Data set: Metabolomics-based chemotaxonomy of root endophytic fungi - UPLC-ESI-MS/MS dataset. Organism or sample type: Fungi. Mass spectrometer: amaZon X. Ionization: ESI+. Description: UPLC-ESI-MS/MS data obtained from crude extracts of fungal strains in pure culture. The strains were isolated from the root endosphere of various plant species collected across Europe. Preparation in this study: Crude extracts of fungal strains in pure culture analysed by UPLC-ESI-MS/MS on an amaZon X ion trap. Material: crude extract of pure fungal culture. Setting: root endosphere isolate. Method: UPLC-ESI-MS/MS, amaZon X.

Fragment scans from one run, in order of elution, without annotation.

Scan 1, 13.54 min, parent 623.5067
368.445 3
431.278 12
447.228 3
450.351 4
475.063 3
475.285 2
477.276 5
493.225 57
494.186 22
495.228 5
507.270 3
508.217 3
511.225 100
512.217 22
513.190 7
533.297 3
551.265 4
563.239 3
577.249 4
579.235 8
586.301 3
587.317 4
603.207 3
604.280 3
604.468 3
605.382 17
606.333 8
607.346 7

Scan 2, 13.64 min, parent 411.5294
135.050 4
147.124 4
161.105 5
173.110 7
191.087 9
199.157 4
225.214 3
227.096 7
229.175 10
241.146 9
251.119 5
267.137 5
269.159 33
270.146 7
271.082 4
283.215 4
285.124 12
287.121 7
309.210 6
323.191 4
335.175 5
341.249 6
353.249 100
354.220 30
355.243 4
393.300 21
394.332 6
395.284 3

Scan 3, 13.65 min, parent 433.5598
246.990 9
264.177 8
299.744 23
329.240 12
355.204 3
372.240 13
400.111 6
411.189 100
414.271 27
415.230 71

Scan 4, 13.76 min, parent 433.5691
176.147 11
195.959 13
256.991 25
303.074 14
306.901 21
307.278 11
314.241 17
320.084 12
335.116 15
341.221 12
349.053 10
377.250 23
383.334 11
386.116 10
387.147 14
390.284 18
391.113 30
396.287 23
397.262 48
399.429 10
413.049 13
413.232 13
414.342 100
415.245 31
416.320 19
417.180 15
424.241 16
430.835 15

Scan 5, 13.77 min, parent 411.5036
161.126 6
191.142 12
227.139 8
228.924 6
229.136 9
239.120 6
249.158 8
251.181 9
269.157 36
270.099 7
285.172 11
286.142 6
287.113 11
295.180 9
299.169 6
305.241 7
309.156 7
323.285 6
341.226 12
353.262 100
354.246 26
365.424 6
375.212 9
376.307 6
392.320 12
393.272 44
394.314 12
395.315 9

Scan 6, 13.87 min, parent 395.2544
171.118 9
173.055 24
199.113 15
211.125 19
213.118 8
223.119 9
227.158 16
241.140 14
251.170 34
253.152 19
265.143 8
267.176 31
268.158 100
269.178 75
270.173 13
271.182 10
283.212 12
293.195 30
297.208 9
307.174 21
308.187 8
311.169 99
312.198 18
325.230 22
335.207 34
375.347 8
377.289 85
378.288 28

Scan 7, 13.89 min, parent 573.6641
277.247 7
280.154 12
293.168 8
349.147 6
376.334 7
419.250 11
433.344 8
455.307 15
463.218 17
465.398 7
495.314 9
499.307 8
501.253 7
510.399 10
517.315 7
529.267 10
531.206 9
536.439 7
538.500 37
539.425 29
546.428 7
554.470 11
555.312 23
556.460 100
556.970 6
557.409 47
558.204 16
565.424 7

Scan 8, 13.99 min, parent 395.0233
173.143 13
199.113 8
209.114 8
211.073 7
213.139 7
225.139 9
241.134 11
251.169 37
253.177 9
267.146 16
268.145 49
269.181 52
270.151 9
271.179 8
293.232 32
294.231 8
297.218 10
307.165 16
309.163 8
311.205 100
312.168 18
325.241 15
335.264 19
337.233 8
375.331 12
376.286 7
377.285 87
378.305 19

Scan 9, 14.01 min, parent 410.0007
133.142 8
137.075 3
189.078 15
203.180 6
215.081 4
217.103 9
229.103 6
231.156 3
243.122 4
255.128 3
257.089 7
267.139 10
269.111 8
282.132 4
283.119 24
284.158 15
285.142 100
286.124 17
297.198 4
311.074 8
321.150 6
325.215 9
339.176 30
340.180 7
381.219 3
391.245 11
392.207 4
393.295 4

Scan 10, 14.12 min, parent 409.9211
133.148 11
189.103 20
203.067 6
217.053 6
227.053 4
229.125 9
243.115 6
257.112 5
265.123 5
267.128 12
269.166 10
283.137 22
284.126 9
285.108 100
286.118 15
287.148 5
297.024 5
307.268 6
311.175 9
312.147 4
321.172 12
325.210 8
339.160 31
340.180 7
353.226 6
391.247 16
392.276 11
393.273 11

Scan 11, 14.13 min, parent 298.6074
119.136 53
120.022 53
151.084 90
165.115 13
213.084 19
225.085 22
225.958 50
226.090 37
226.960 39
239.178 60
241.303 28
253.116 19
271.090 62
281.084 100

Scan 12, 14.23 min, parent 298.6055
121.053 48
186.118 100
201.022 23
218.003 20
223.272 32
229.178 56
239.146 13
240.990 28
252.146 33
261.272 14
267.116 27
268.268 63
270.240 17
279.177 9
280.207 15
289.178 38

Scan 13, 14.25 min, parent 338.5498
111.105 7
126.991 8
132.022 5
134.072 100
135.130 19
142.107 4
146.174 4
163.193 9
170.027 9
184.207 4
207.179 5
237.053 4
239.205 4
241.161 6
253.084 4
254.183 7
265.303 10
266.258 16
267.128 40
268.155 9
277.209 4
280.179 17
281.108 10
282.236 11
303.198 4
307.123 11
319.173 14
321.222 14

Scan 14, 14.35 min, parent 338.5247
109.143 9
111.142 4
121.147 4
123.083 5
128.112 4
135.119 16
137.104 5
149.152 8
151.175 4
163.117 7
165.158 5
177.187 5
179.176 5
191.209 8
198.138 3
205.157 5
219.171 4
226.216 6
233.230 5
240.234 6
247.236 8
254.191 6
268.245 10
282.269 5
303.292 87
304.265 24
321.300 100
322.284 24

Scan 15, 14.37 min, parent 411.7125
173.063 3
175.015 2
189.148 4
201.099 2
227.112 2
239.170 3
251.142 4
259.209 4
267.178 5
268.125 10
269.157 20
270.171 4
283.281 3
284.182 2
309.204 9
323.183 3
335.244 9
336.349 2
341.177 2
353.226 2
365.248 2
375.289 3
376.305 2
383.275 3
392.269 2
393.273 100
394.256 24
395.282 4

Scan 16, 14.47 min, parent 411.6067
145.091 3
173.060 5
189.050 3
267.112 9
268.142 10
269.161 16
283.239 4
284.141 3
285.098 7
286.201 4
287.164 7
288.205 3
297.174 3
298.190 13
305.138 3
309.174 8
323.203 4
327.181 4
335.226 9
336.200 3
341.240 4
353.171 3
365.167 4
375.292 3
376.230 3
393.280 100
394.273 30
395.237 4

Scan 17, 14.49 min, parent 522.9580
185.210 2
260.959 2
268.284 10
269.178 2
270.314 85
271.080 4
271.339 5
296.254 10
297.053 2
298.303 100
299.333 15
361.071 3
363.241 2
367.303 3
379.178 2
407.366 3
419.202 3
436.959 3
460.272 2
464.397 2
475.116 2
479.365 2
489.087 2
501.178 2
503.301 4
504.297 4
505.214 5
506.281 2

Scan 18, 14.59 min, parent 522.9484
229.209 6
239.106 9
264.133 6
270.303 100
271.022 16
279.055 6
283.124 9
297.155 43
299.241 24
313.159 8
314.086 7
322.076 7
360.220 7
365.037 9
365.339 7
407.234 11
409.169 13
412.397 6
423.343 12
465.358 77
477.062 6
477.339 7
478.090 6
503.191 13
504.444 19
505.261 8
506.178 9
506.574 15

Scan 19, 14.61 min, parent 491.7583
201.116 19
248.053 18
259.200 17
287.209 18
313.960 26
347.212 24
378.087 20
379.181 42
380.256 37
381.241 24
403.178 16
405.195 16
407.397 35
410.241 48
418.330 32
432.268 36
433.300 26
434.214 18
446.411 20
446.743 45
447.150 65
447.370 100
448.018 15
448.272 22
473.375 43
474.279 16
475.269 27
476.584 14

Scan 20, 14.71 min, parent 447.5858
160.178 10
231.147 17
246.053 12
247.084 15
256.303 15
265.209 8
274.147 10
287.116 9
307.147 23
313.125 15
314.053 18
318.176 100
334.022 11
337.053 10
341.209 24
364.303 18
375.321 12
380.898 14
397.241 15
404.462 14
406.147 10
407.115 10
410.428 8
413.209 17
427.489 20
428.994 15
430.409 24
445.374 27

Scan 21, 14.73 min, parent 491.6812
173.016 14
259.203 16
294.201 16
295.314 15
297.266 23
298.311 18
306.142 15
337.136 20
351.156 14
362.074 21
378.202 20
381.202 36
409.257 20
419.151 16
425.094 15
431.440 23
432.232 26
433.275 30
434.271 33
445.183 32
446.024 23
447.319 100
448.381 57
449.272 22
472.307 40
473.312 62
474.287 43
476.339 17

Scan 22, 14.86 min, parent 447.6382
133.051 13
151.088 13
176.929 11
177.106 10
195.046 58
224.070 8
250.090 7
271.087 6
287.240 5
309.353 12
337.052 8
341.338 7
360.236 9
369.271 8
371.270 5
379.190 6
397.232 5
401.138 15
402.078 5
402.358 10
403.354 100
415.342 8
428.461 12
429.315 41
430.070 7
430.353 36
430.869 6
431.266 11

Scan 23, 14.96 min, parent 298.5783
134.928 37
192.866 53
195.241 44
212.116 67
213.084 43
227.927 23
240.146 25
245.147 44
250.803 89
268.267 16
270.330 100
275.989 26
279.209 29
282.302 14

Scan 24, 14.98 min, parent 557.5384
283.160 11
299.260 12
312.217 11
327.243 8
335.176 10
371.148 39
415.278 11
441.254 10
444.265 8
483.402 12
484.288 9
485.376 10
497.279 23
498.387 8
510.277 11
511.287 8
513.298 32
517.328 9
521.324 25
522.285 9
537.394 12
538.400 45
539.196 29
539.393 20
540.351 30
541.550 14
552.222 9
555.199 100

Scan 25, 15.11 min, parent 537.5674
197.108 15
215.046 10
227.101 8
255.092 100
256.109 22
336.178 9
338.206 11
367.144 12
401.261 65
402.327 34
405.106 12
438.239 11
453.133 9
457.173 8
461.273 9
477.327 18
478.377 11
491.385 37
492.250 14
493.368 28
497.047 12
497.235 9
506.349 15
510.309 18
518.330 15
519.347 18
520.465 13
521.326 9

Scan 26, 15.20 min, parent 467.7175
137.096 15
195.078 14
239.012 40
272.935 14
283.099 44
317.163 18
327.175 16
354.301 27
357.061 19
363.147 14
366.147 15
367.334 19
369.250 15
375.188 15
393.267 18
421.219 100
422.283 20
423.304 14
426.386 45
433.319 13
444.018 19
447.271 24
448.322 17
449.271 26
450.382 46
450.976 25
451.249 31
465.192 19

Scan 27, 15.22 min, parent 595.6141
213.064 2
235.247 1
255.090 27
256.131 3
257.077 1
271.127 22
272.118 2
311.030 2
313.150 100
314.159 17
315.196 4
317.082 1
319.204 1
331.148 1
438.252 1
449.123 1
463.081 1
465.240 1
512.158 1
526.536 1
534.317 2
535.122 1
537.368 3
575.398 1
576.441 4
577.355 2
579.334 1
593.378 3

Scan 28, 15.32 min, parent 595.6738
213.091 3
255.080 22
256.080 2
258.834 2
271.105 21
272.084 2
273.086 2
282.236 3
294.194 2
313.155 100
314.162 14
315.196 2
331.140 2
354.084 2
448.022 2
450.036 2
469.164 2
483.315 2
509.217 5
523.466 3
531.525 2
537.094 2
549.397 2
576.361 6
576.986 2
577.363 6
578.398 2
579.306 2

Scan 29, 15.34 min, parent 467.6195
175.038 16
188.963 16
212.201 19
213.000 15
239.084 94
241.190 14
258.970 20
267.159 22
283.169 25
313.260 13
315.161 12
325.120 21
337.215 18
354.261 23
354.944 16
369.177 18
399.428 12
409.350 17
420.302 22
420.862 13
421.311 86
422.272 15
423.349 15
448.209 16
449.269 47
450.313 39
451.350 100
452.185 19

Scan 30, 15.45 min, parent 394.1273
134.123 18
171.061 4
183.043 3
199.050 7
211.123 7
212.104 3
213.091 3
223.089 3
225.123 3
227.169 3
239.145 4
249.112 5
251.174 6
252.993 2
265.162 4
267.155 29
268.143 100
269.140 31
270.076 6
283.201 5
291.109 5
309.181 6
322.246 9
323.181 13
324.256 2
335.260 15
336.265 5
375.357 5
